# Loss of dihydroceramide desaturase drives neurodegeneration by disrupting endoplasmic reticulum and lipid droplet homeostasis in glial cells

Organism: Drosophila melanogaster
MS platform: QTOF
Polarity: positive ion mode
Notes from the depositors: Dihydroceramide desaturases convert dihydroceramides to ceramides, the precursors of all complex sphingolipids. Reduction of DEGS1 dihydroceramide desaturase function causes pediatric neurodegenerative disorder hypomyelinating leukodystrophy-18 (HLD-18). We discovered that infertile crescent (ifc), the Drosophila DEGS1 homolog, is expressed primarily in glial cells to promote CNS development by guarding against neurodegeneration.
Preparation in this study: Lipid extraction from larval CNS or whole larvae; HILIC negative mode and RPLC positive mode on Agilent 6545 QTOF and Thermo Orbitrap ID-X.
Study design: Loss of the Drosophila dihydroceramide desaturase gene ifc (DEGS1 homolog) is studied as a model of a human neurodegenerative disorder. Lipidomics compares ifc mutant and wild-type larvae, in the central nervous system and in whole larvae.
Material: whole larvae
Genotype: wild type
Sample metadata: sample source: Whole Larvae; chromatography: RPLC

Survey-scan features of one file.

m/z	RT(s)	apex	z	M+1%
713.585	514	5.3e3	1	44
369.242	514	4.8e3	1	27
727.600	514	3.7e3	1	45
313.274	514	3.6e3	1	28
712.587	514	1.6e3	-	-
403.233	515	5.1e3	-	-
529.218	515	2.3e3	1	37
683.543	515	6.1e3	1	50
452.395	515	3.5e3	1	35
399.259	515	2.6e3	1	32
320.256	515	2.5e3	-	-
770.668	515	1.9e3	1	55
689.493	516	4.5e3	2	83
425.214	517	3.8e3	-	-
667.480	520	6.6e3	2	65
239.225	525	9.1e3	-	-
645.467	525	6.7e3	2	75
408.369	525	3.0e3	1	30
343.147	525	1.3e3	-	-
430.389	527	1.6e3	-	-
240.229	528	1.8e3	-	-
110.071	529	1.3e3	-	-
623.453	529	6.9e3	2	65
1136.606	530	1.6e3	3	203
266.244	531	2.5e3	-	-
266.928	532	1.4e3	-	-
601.441	535	7.8e3	2	63
364.343	535	1.9e3	-	-
458.420	535	1.7e3	-	-
602.443	536	2.0e3	2	49
579.427	541	8.4e3	2	49
430.365	545	1.4e3	-	-
408.308	545	2.2e3	-	-
487.447	545	1.5e3	-	-
1096.793	545	1.5e3	1	58
557.414	546	6.7e3	2	64
228.196	547	2.9e3	-	-
638.803	547	1.8e3	-	-
581.186	547	1.8e3	1	56
355.070	547	1.4e3	1	33
